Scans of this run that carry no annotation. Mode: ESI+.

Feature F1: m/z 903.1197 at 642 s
mz,intensity
903.1216,999
854.5850,21
853.5774,26
796.5413,25
795.5417,32
738.5006,53
737.5062,54
680.4592,22
679.4585,65
622.4109,23
621.4148,62
564.3727,25
563.3779,56
505.3340,31
447.2894,26
389.2482,29
313.1921,33
186.1234,70
175.1314,50
157.1027,23
117.0911,29
99.0827,38

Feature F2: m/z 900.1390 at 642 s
mz,intensity
796.5458,238
795.5444,369
738.5107,302
737.4990,671
735.4793,271
679.4574,647
621.4140,585
564.3706,278
563.3778,747
505.3319,999
447.2900,590
389.2526,464
313.1934,352
233.1741,433
206.1394,461
186.1250,445
177.1138,224
175.1316,697
157.1183,395
117.0914,706
115.0749,266
87.0494,235

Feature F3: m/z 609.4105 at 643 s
mz,intensity
609.4065,999
564.3696,75
563.3792,81
505.3235,75
501.3461,66
447.2883,94
409.7857,63
409.2607,70
409.0677,68
400.7562,63
399.2257,70
389.2478,136
381.7515,65
380.2408,65
371.2385,82
310.3143,66
299.2075,68
240.0370,67
175.1327,85
157.1045,68
147.0063,63
107.0847,65

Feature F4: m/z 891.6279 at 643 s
mz,intensity
853.5848,364
795.5388,589
738.5013,490
737.4996,782
679.4626,332
622.4280,356
621.4207,961
564.3788,581
563.3773,627
447.2898,702
389.2500,565
331.2072,351
313.1967,383
233.1724,991
195.1458,361
186.1230,557
175.1332,779
157.1223,469
157.1045,718
117.0914,999
115.0749,361
99.0807,348

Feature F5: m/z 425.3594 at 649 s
mz,intensity
425.3583,999
344.1959,97
343.1873,101
241.0716,154
233.0821,117
199.0257,120
195.0682,99
189.0100,109
184.9848,117
183.0442,103
181.0494,117
177.0010,156
175.9936,142
174.9905,284
158.9957,154
157.0170,114
156.9764,156
149.0135,104
141.0169,117
140.0000,139
118.9680,106
116.9710,148

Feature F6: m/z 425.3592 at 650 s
mz,intensity
425.3593,999
379.1695,118
359.2047,161
343.1895,170
336.1610,119
205.0113,139
199.0257,147
199.0033,144
198.0688,116
191.0036,208
189.0037,263
185.0130,355
184.9846,234
176.9913,167
174.9915,189
172.9900,163
170.9951,133
166.0034,122
160.9900,239
159.0126,268
126.9788,167
116.9739,221

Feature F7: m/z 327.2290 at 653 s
mz,intensity
327.2281,999
325.2132,108
253.9028,84
251.9098,90
245.8812,77
243.8840,157
238.8825,104
235.8930,136
233.8986,127
228.8888,77
223.8750,70
222.8634,90
220.8680,115
216.8882,79
215.8916,96
213.8800,72
210.8833,108
204.8622,103
202.8641,85
126.9699,72
116.9725,86
115.9634,136

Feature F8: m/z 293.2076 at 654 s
mz,intensity
236.8571,105
235.1075,100
229.9585,116
217.1629,111
213.9396,109
205.1611,114
190.1131,104
187.1157,104
169.0210,112
167.0062,105
145.1037,93
141.9863,97
135.9667,178
131.0837,97
130.0639,100
119.9539,220
118.9599,114
117.9598,195
115.9642,999
97.0643,114
97.0097,112
49.0113,104

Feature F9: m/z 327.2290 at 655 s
mz,intensity
327.2290,999
325.2111,119
261.8918,67
256.2656,75
251.9075,61
244.8919,63
243.8867,80
240.8794,76
238.8756,155
235.8983,65
233.8999,125
222.8666,90
220.8684,113
217.8883,63
215.8878,228
211.8833,77
210.8836,124
194.8723,84
192.8731,120
117.9623,67
116.9688,110
74.9384,60

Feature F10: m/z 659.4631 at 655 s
mz,intensity
659.4614,999
657.5063,41
657.2755,33
538.4967,27
473.2534,28
447.3148,26
420.2500,36
419.2537,106
417.1925,47
392.2702,26
361.2186,29
335.2686,26
333.0522,25
330.2178,25
329.1387,26
327.2302,31
237.2183,27
187.1456,25
179.1353,25
167.1081,31
147.0786,34
89.0606,32

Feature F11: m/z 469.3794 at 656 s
mz,intensity
469.3825,999
467.5555,72
385.8092,56
341.1696,84
339.1763,85
333.1938,55
298.9731,71
287.1727,182
283.0944,63
234.0521,70
213.0446,121
199.0267,71
189.0074,89
187.0091,57
181.0506,58
174.9901,88
160.9965,57
152.0350,68
130.9746,69
122.0354,73
108.0929,63
104.9708,71

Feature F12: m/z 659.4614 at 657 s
mz,intensity
659.4622,999
657.2676,27
571.2885,24
555.2492,25
537.4872,30
491.9553,25
437.1908,25
420.2658,25
419.2532,117
371.2151,24
362.1902,24
358.2441,25
353.1644,29
327.2283,26
327.0793,24
321.2423,26
303.0909,25
291.2303,26
277.2123,24
172.9510,26
143.1208,25
133.0827,25

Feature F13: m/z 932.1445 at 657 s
mz,intensity
932.1428,999
930.6271,135
796.5361,40
737.4932,65
680.4610,50
679.4632,65
621.4175,69
564.3703,57
561.3617,51
506.3446,46
505.3287,51
448.3026,63
447.2895,59
429.2858,35
390.2573,46
389.2470,70
387.2337,45
313.2009,55
302.7069,35
215.1505,60
186.1219,77
117.0911,65

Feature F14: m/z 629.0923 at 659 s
mz,intensity
629.0931,999
627.5104,68
621.4196,163
564.3683,70
563.3787,178
561.3713,73
524.3246,73
505.3356,72
497.3278,73
496.3230,90
487.3369,132
467.3016,160
448.2930,120
438.2901,82
409.2690,100
389.2505,156
380.2422,144
371.2454,107
322.2006,79
313.2044,69
215.1472,75
117.0928,168

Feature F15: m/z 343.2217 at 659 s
mz,intensity
343.2232,999
341.2043,190
328.2704,106
326.1812,129
301.1740,106
299.2003,174
286.2200,120
283.0610,110
281.1480,114
279.8962,104
276.9049,116
233.1580,121
226.0769,110
207.1161,110
185.0334,118
177.0160,102
164.9959,116
128.9578,108
119.0869,159
109.0228,137
105.0315,104
96.9197,121

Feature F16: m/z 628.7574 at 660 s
mz,intensity
628.7577,999
621.4185,85
619.1876,64
563.3752,113
506.3398,97
505.3331,92
496.8347,96
447.2952,140
445.2757,65
438.7935,79
438.2851,71
409.7679,94
409.2667,82
400.2592,86
389.2443,76
380.2502,90
327.2340,73
273.1624,109
233.1723,86
231.0654,58
175.0664,58
117.0880,61

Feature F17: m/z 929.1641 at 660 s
mz,intensity
911.6321,342
853.5809,602
796.5444,292
795.5441,900
739.5046,295
738.4988,475
737.5002,484
679.4603,608
621.4227,999
563.3766,973
505.3375,521
447.2970,608
389.2495,889
313.1951,345
244.1671,819
235.1586,316
233.1720,568
215.1464,492
186.1236,640
177.1187,362
175.1336,640
117.0919,631

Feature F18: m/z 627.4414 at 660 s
mz,intensity
625.4621,367
624.3639,316
624.0322,999
621.4129,345
563.3727,540
554.3677,348
553.3650,332
525.8469,329
505.3302,338
496.3255,285
449.2946,281
447.2925,500
409.2649,506
389.2481,430
387.2278,285
380.7441,405
380.2462,765
371.2422,272
351.2245,443
313.1988,661
117.0925,677
115.9623,386

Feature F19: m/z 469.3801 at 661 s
mz,intensity
469.3847,999
397.2267,84
341.1780,112
339.1813,109
293.1089,82
287.1729,87
285.8267,103
282.0319,89
264.1097,72
261.9370,84
249.1170,72
244.0601,72
241.0730,115
237.0439,83
231.0926,90
215.0401,95
203.0193,121
199.0323,108
187.0099,75
185.0103,79
147.0123,107
142.0006,82

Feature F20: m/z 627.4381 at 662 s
mz,intensity
625.0439,328
624.0309,999
621.4144,379
564.3845,283
563.3864,406
525.8500,301
467.8120,337
467.3067,599
447.2895,337
409.2689,466
389.2509,421
380.2476,559
371.2405,448
351.2220,253
342.7216,241
339.6799,241
322.2014,289
313.1981,271
311.2941,319
215.1496,274
175.1322,271
117.0916,295

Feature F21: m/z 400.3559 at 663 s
mz,intensity
400.3571,999
346.2471,96
329.9581,100
316.9858,85
309.1817,143
297.9768,100
255.0946,85
248.9781,89
234.1243,115
213.0482,109
204.1121,91
203.0351,91
201.0594,89
190.8992,115
176.9856,110
173.0086,94
158.9726,85
147.0112,86
130.0504,106
124.0884,97
117.9585,150
115.9625,119

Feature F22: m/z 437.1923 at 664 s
mz,intensity
437.1921,999
435.3247,140
435.2356,104
435.1942,107
372.2001,102
313.1675,216
303.1187,116
233.0734,111
231.0685,114
202.0245,109
189.0259,167
185.0107,206
177.1748,131
176.9870,109
175.1512,136
174.9943,136
160.9915,153
156.0191,129
150.9830,107
128.9556,102
116.9878,107
113.0569,109

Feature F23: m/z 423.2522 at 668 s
mz,intensity
421.2227,402
385.2277,350
377.2052,390
359.2078,338
343.1938,350
322.1504,366
213.0455,601
199.0262,414
192.2018,326
189.0008,525
187.0315,358
185.0141,645
184.9897,450
179.0103,358
174.9919,999
173.0073,533
170.9933,689
167.0370,518
157.0162,330
156.9806,378
130.9987,641
128.9601,418

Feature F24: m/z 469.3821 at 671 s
mz,intensity
469.3839,999
423.1781,58
361.8120,51
341.1878,50
339.1812,71
303.2362,55
283.1061,49
277.0932,53
275.2005,65
237.0561,50
227.0639,52
199.0631,60
191.0027,54
189.0060,50
187.0695,56
187.0097,96
185.0119,151
181.0479,68
180.9903,51
178.9944,52
174.9880,54
146.9919,54

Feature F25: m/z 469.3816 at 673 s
mz,intensity
469.3844,999
376.1141,54
343.2169,72
339.1730,105
335.2288,63
313.1005,61
288.1772,76
260.0872,51
227.0553,62
213.0481,74
205.0331,58
197.0658,66
193.0128,65
191.0008,70
189.0043,81
185.0063,104
181.0518,82
177.0027,90
167.0165,54
158.0891,50
105.0356,51
101.0673,62

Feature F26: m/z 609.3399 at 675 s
mz,intensity
609.3383,999
606.4019,84
561.4022,81
521.2524,81
443.1461,84
435.1858,80
430.1622,76
395.2643,78
383.1746,85
374.1277,84
373.2481,73
373.0634,81
359.1892,77
355.0647,74
354.9861,87
345.1929,76
301.1389,109
283.2657,90
212.1468,95
184.8902,81
175.0513,73
154.0293,77

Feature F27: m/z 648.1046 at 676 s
mz,intensity
648.1022,999
645.4889,237
644.6047,166
640.4429,130
628.9304,126
621.4172,162
505.3243,208
496.8284,189
496.3254,148
467.8093,212
447.2923,150
438.2806,183
389.2503,262
380.7389,125
380.2428,199
379.3709,144
371.2367,160
332.2131,126
327.2305,155
313.1885,153
215.1541,125
115.0800,210

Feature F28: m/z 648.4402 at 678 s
mz,intensity
648.4396,999
645.4931,64
621.4199,85
563.3811,151
561.3598,64
554.3848,71
545.3661,89
505.3371,125
487.3458,70
467.2989,133
466.8240,63
458.3506,69
447.2917,115
438.2937,62
436.6632,62
409.7650,62
389.2501,153
380.2504,117
228.8109,66
186.1312,107
158.1291,63
117.0932,106

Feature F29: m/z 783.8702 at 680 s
mz,intensity
783.8651,999
672.5252,179
622.4159,199
583.9048,186
563.3777,201
554.3680,192
526.3316,173
525.3564,232
505.3312,186
497.3425,302
496.8423,212
467.3097,216
438.7815,234
409.7741,302
409.2705,216
389.2502,273
371.2429,223
273.1889,179
233.1752,173
175.1344,269
157.1248,238
117.0889,446

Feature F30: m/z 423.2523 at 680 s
mz,intensity
377.2175,467
341.1984,512
217.0460,430
215.0353,414
199.0270,459
198.9980,374
189.0079,999
187.0096,463
185.0129,597
183.0310,625
181.0524,406
177.7891,414
177.0136,333
174.9907,682
173.0124,406
160.9950,435
159.9993,435
158.9948,784
157.0145,410
155.0349,422
145.0152,337
130.9996,382

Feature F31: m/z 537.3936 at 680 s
mz,intensity
537.3945,999
535.3230,282
478.0440,49
426.8024,45
425.0162,44
408.7851,60
403.1756,44
351.0422,46
347.0390,44
343.2408,50
327.2234,40
301.2066,54
293.2031,43
283.2651,40
247.8731,42
233.0761,39
210.0501,39
207.0733,40
175.0132,93
170.0510,45
109.0997,43
88.0766,53

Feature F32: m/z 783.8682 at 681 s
mz,intensity
783.8721,999
718.3018,127
622.4172,164
613.4163,174
583.3870,325
563.3745,120
554.3719,225
525.8469,134
525.3432,227
496.3249,260
467.3088,144
447.2897,153
438.7908,126
438.2842,133
409.2647,265
389.2535,164
313.1912,167
302.7035,146
273.1894,113
175.1316,174
173.1576,142
117.0919,153

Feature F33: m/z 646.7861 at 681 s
mz,intensity
621.4109,482
564.3827,307
563.3761,770
554.8635,750
525.8533,373
506.3301,327
505.3271,478
496.8294,420
467.3069,677
447.2900,999
445.2673,377
438.7856,513
437.7730,455
389.2481,894
380.7504,397
380.2417,451
371.7362,467
351.2244,431
322.7012,307
313.1976,470
233.1729,400
117.0904,537

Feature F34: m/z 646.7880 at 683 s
mz,intensity
643.0712,374
621.4228,467
612.9072,374
563.3754,451
545.3625,406
525.3521,670
506.3396,552
505.3319,435
497.3264,467
496.3252,544
447.2953,889
438.2881,459
437.2864,378
389.2495,743
380.2417,999
331.2095,370
313.1974,500
233.1720,788
233.0123,638
186.1237,500
175.1336,564
83.0883,398

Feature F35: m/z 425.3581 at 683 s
mz,intensity
425.3619,999
310.1810,136
259.0949,147
227.0563,171
189.0067,271
187.0056,136
185.0099,450
184.9855,191
181.0516,257
176.9849,206
174.9888,224
172.9915,140
171.9996,162
170.9921,140
169.0313,140
167.0435,149
158.9973,187
156.9786,195
139.0121,135
130.9996,142
128.9734,200
116.9825,206

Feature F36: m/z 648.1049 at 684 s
mz,intensity
648.1055,999
645.4896,84
621.4203,86
563.3733,62
554.8730,59
505.3296,101
496.3276,69
467.8098,59
467.3041,57
447.2998,101
438.7901,55
438.2884,57
409.7686,55
409.2664,140
389.2488,60
380.7425,72
380.2484,123
371.2399,83
313.1954,120
244.1628,64
175.1298,74
115.0778,62

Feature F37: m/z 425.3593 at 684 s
mz,intensity
425.3619,999
360.2156,89
259.0847,90
227.0552,180
223.0936,111
209.0841,95
199.0219,117
199.0051,93
191.0230,106
189.0001,134
187.0110,127
185.0143,161
184.9852,110
183.0277,128
174.9918,147
173.0087,112
171.0277,150
158.9966,154
145.0032,93
142.9962,150
116.9733,139
83.0611,91

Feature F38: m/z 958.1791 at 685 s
mz,intensity
952.8058,425
911.6215,332
853.5954,327
795.5435,387
737.4958,425
679.4631,833
621.4230,701
563.3721,786
505.3348,344
389.2478,757
371.2354,344
331.2120,366
313.2024,442
291.2178,332
273.1802,404
255.1571,684
206.1439,527
186.1210,799
178.1311,391
157.1216,510
117.0909,999
100.0859,332

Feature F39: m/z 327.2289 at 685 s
mz,intensity
327.2305,999
325.2117,190
261.8925,93
256.8850,94
245.8770,74
243.8876,90
238.8800,93
233.8994,211
230.8658,136
228.8936,102
220.8714,112
217.8863,138
215.8907,122
212.8862,102
210.8845,130
202.8632,84
194.8661,78
174.8625,90
156.9813,97
126.9678,129
117.9584,115
115.9638,136

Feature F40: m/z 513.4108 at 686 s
mz,intensity
513.4108,999
504.8640,61
405.1335,79
357.1989,59
347.2907,60
343.0217,66
335.1086,64
323.0976,63
310.9937,59
285.2691,90
284.2651,100
283.2653,153
279.2348,70
257.2686,70
256.2598,222
255.0056,78
251.0659,59
236.8725,58
234.1363,66
219.1991,58
211.0277,59
158.9750,68

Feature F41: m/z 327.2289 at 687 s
mz,intensity
327.2296,999
325.2114,203
261.8913,160
258.8897,101
256.8890,83
251.9273,82
246.0363,70
235.8939,161
234.8974,77
233.9001,239
230.8659,71
228.8977,197
222.8662,80
220.8668,131
215.8900,186
210.8853,198
202.8571,120
199.0295,86
194.8641,103
192.8754,128
116.9731,104
115.9642,144

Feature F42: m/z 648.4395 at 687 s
mz,intensity
648.4415,999
646.4919,92
645.4879,43
622.4344,58
621.4160,70
611.9042,47
563.3831,60
525.3447,65
467.7976,88
467.3069,81
447.2964,93
438.2831,96
409.2682,84
389.2511,49
389.0841,42
387.2357,45
380.2475,57
371.2383,63
233.1702,52
175.1328,54
157.0995,55
117.0930,73

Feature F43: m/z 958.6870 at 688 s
mz,intensity
912.6134,466
854.5857,374
853.5819,399
795.5355,399
680.4633,420
679.4600,835
662.4452,390
621.4136,462
563.3730,999
505.3380,802
447.2889,768
389.2543,449
302.1988,470
273.1828,970
233.1779,403
206.1361,458
186.1224,827
177.1252,374
157.1051,474
117.0909,898
115.0743,424
99.0828,541

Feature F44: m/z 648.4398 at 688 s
mz,intensity
648.4396,999
646.4949,74
645.6603,55
645.4823,83
563.3805,86
525.8500,62
505.3300,57
497.3421,59
467.3105,111
447.2954,78
439.2867,62
438.2941,157
429.2804,101
409.2630,58
380.2454,55
351.2270,78
342.2255,78
331.2109,104
327.2258,58
313.1938,70
197.1133,58
175.1362,83

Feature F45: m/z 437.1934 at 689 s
mz,intensity
437.1924,999
435.3304,131
375.1010,125
355.1733,91
332.1823,118
331.1832,94
315.1615,89
313.1630,159
310.1286,89
301.1389,95
300.0533,86
297.1920,100
267.1079,119
259.0753,86
249.0868,115
232.0546,86
199.0604,122
175.1144,95
172.9886,98
149.0281,88
90.9919,88
84.9577,119

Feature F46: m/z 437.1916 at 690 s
mz,intensity
437.1917,999
367.2659,93
326.2092,102
315.1863,143
315.1616,88
304.1994,99
274.8809,100
271.0877,91
270.3140,90
253.0622,94
248.0297,99
215.0257,108
209.0829,134
190.0091,94
183.0569,108
173.0176,100
145.0679,97
135.1205,110
133.0002,113
131.9981,105
123.1182,113
119.9540,99

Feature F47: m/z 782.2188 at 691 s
mz,intensity
737.5012,574
679.4601,612
621.4158,516
613.4208,511
583.4001,507
574.4039,507
554.8703,531
554.3641,607
525.3950,659
525.3493,999
496.3273,511
467.3063,617
448.2946,507
409.2628,502
389.2538,755
372.2462,502
331.2082,497
322.2050,511
313.2072,645
244.1684,502
206.1448,574
186.1228,832

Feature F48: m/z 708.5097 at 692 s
mz,intensity
708.5167,39
705.4761,65
666.4703,41
665.4611,70
664.4529,337
663.4527,999
609.3980,102
608.3925,446
607.3892,909
553.3291,117
552.3312,272
551.3282,752
498.2708,44
497.2737,44
496.2679,243
495.2655,905
440.2021,72
439.2020,133
383.1458,39
301.1907,34
245.2638,33
79.0563,34

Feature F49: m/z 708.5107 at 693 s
mz,intensity
665.4575,113
664.4561,358
663.4525,738
609.3994,101
608.3914,450
607.3901,999
553.3359,93
552.3312,324
551.3261,915
497.2707,74
496.2679,200
495.2647,828
440.2078,44
439.2025,212

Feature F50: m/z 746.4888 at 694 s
mz,intensity
709.3707,65
686.4273,66
685.4395,69
665.4570,74
664.4598,454
663.4512,650
609.3960,153
608.3931,325
607.3901,902
553.3370,105
552.3328,229
551.3272,999
497.2759,50
496.2690,199
495.2664,544
440.2072,117
439.2034,143
383.1408,90
291.2290,46
87.0565,62
85.0768,47
84.0443,153

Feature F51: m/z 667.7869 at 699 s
mz,intensity
667.7847,999
665.9648,83
665.5821,73
665.4006,86
621.4327,129
505.3344,137
496.3307,205
492.2774,73
469.3054,86
467.2989,149
466.8026,78
447.2943,112
438.7801,77
438.2888,122
389.2526,102
380.7484,144
352.0150,93
351.7279,74
343.2165,110
314.2154,85
215.1490,84
203.0997,80

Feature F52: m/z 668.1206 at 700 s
mz,intensity
668.1191,999
665.9444,70
622.0284,71
621.4118,87
584.4118,79
532.4029,68
506.3410,125
505.3400,126
503.3281,69
496.3287,77
447.3699,74
447.3009,68
438.8093,85
438.2805,111
409.2691,107
389.2485,145
380.7487,73
371.2690,70
365.1299,71
343.2225,76
117.0889,79
109.0665,75

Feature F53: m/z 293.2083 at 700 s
mz,intensity
291.2799,117
275.1446,101
258.9826,107
252.9815,121
229.9572,269
226.8518,98
224.1118,96
211.9450,258
207.0876,98
198.1333,112
191.1177,94
172.9929,98
161.0949,114
149.1276,121
135.9717,116
133.9750,157
119.9547,369
117.9597,784
116.9706,99
115.9642,999
91.0526,119
85.0274,123

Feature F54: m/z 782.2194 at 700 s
mz,intensity
621.4181,382
612.9129,369
555.3677,331
554.3755,413
525.8560,465
525.3593,744
496.8295,362
467.8064,541
467.3040,999
466.3004,320
438.2876,486
409.2660,675
389.2523,324
380.7494,541
373.2308,334
371.2395,334
351.2246,444
331.2050,338
244.1631,469
215.1462,317
186.1232,706
157.1198,351

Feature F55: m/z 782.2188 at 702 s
mz,intensity
780.5364,542
737.5067,424
699.4699,428
680.4550,436
679.4568,449
612.4151,436
583.3978,579
554.3707,526
525.3505,432
505.3352,648
496.8356,677
496.3275,807
467.3051,999
447.2854,522
438.7830,587
438.2916,799
389.2493,603
380.2490,453
371.2415,493
233.1757,453
115.0759,510
87.0473,428

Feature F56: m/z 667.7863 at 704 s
mz,intensity
667.7870,999
621.4199,68
612.4189,37
563.3812,90
505.3356,55
467.8149,39
467.3058,65
448.2954,52
447.2943,92
438.7909,44
438.2886,42
409.2686,44
389.2519,33
380.7544,41
380.2466,78
371.2465,36
342.2173,36
331.2072,36
244.1662,31
215.1440,31
186.1275,76
175.1334,45

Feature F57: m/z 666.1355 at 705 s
mz,intensity
621.4143,911
563.3695,512
554.8724,473
505.3330,463
496.8229,558
496.3319,533
495.2588,582
448.2899,410
447.2935,999
438.7909,438
438.2917,778
389.2498,442
380.7448,375
380.2424,358
371.2410,739
343.2242,358
342.2211,428
329.2437,343
302.2197,322
233.1731,337
175.1328,579
117.0920,834

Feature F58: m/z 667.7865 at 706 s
mz,intensity
667.7853,999
621.4136,40
563.3736,49
525.3535,41
503.3104,39
496.8174,35
496.3289,53
467.8144,31
448.2987,37
447.2923,79
438.2918,58
410.2695,37
409.2627,78
390.2473,32
380.7533,35
380.2497,37
371.2383,37
343.2172,30
313.1965,33
175.1340,57
174.0456,30
157.1243,50

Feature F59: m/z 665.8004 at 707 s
mz,intensity
621.4249,442
564.3727,410
563.3744,358
554.8984,302
525.3419,326
505.3339,360
496.8310,294
495.8210,302
467.3099,394
458.2999,302
447.2941,999
438.7878,534
438.2883,358
429.2721,294
389.2519,870
380.2438,520
371.2392,594
351.2212,297
342.2173,313
313.2017,515
233.1707,347
117.0908,429

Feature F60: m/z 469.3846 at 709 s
mz,intensity
469.3857,999
467.5359,115
467.2450,53
466.5319,72
435.3102,57
401.1546,56
357.1984,66
343.2281,58
341.1799,69
317.1160,56
251.1479,56
218.0882,69
211.0757,59
209.0861,56
195.1257,52
195.0627,58
189.0076,58
180.0598,57
176.9909,52
172.9886,64
167.0371,68
146.9124,57

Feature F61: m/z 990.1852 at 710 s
mz,intensity
990.1859,999
981.9116,54
912.6188,96
857.5017,45
797.5743,51
795.5410,76
794.5178,62
783.5519,66
737.4990,97
680.4626,62
679.4648,48
621.4230,54
322.7260,52
313.1989,47
302.2065,61
235.1532,51
215.1479,83
206.1418,205
157.1229,47
157.1009,50
115.0767,94
99.0834,72

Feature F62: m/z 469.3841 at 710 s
mz,intensity
469.3849,999
427.2658,75
423.0635,73
350.2378,64
341.2422,62
341.1729,63
337.1749,65
311.1514,65
303.1566,63
301.1469,64
249.0510,79
213.0132,80
199.0237,63
195.0648,60
195.0118,64
185.0144,60
173.1026,96
167.0062,60
160.9712,64
151.1441,69
145.0151,79
140.0696,77

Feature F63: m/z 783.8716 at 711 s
mz,intensity
783.8678,999
761.2786,55
699.4720,74
641.4264,64
554.3663,60
525.8484,100
505.3307,55
496.8215,72
496.3267,90
467.3596,52
467.3090,93
447.2893,50
438.7933,76
438.2870,97
409.7799,75
381.2393,63
380.7515,79
351.7284,50
351.2188,66
331.2110,79
177.1165,82
99.0803,75

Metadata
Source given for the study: environmental samples
Mass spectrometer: maXis
Preparation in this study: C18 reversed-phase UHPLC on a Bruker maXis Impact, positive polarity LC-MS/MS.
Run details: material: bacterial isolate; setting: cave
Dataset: Cave Bacteria Metabolic Profiling
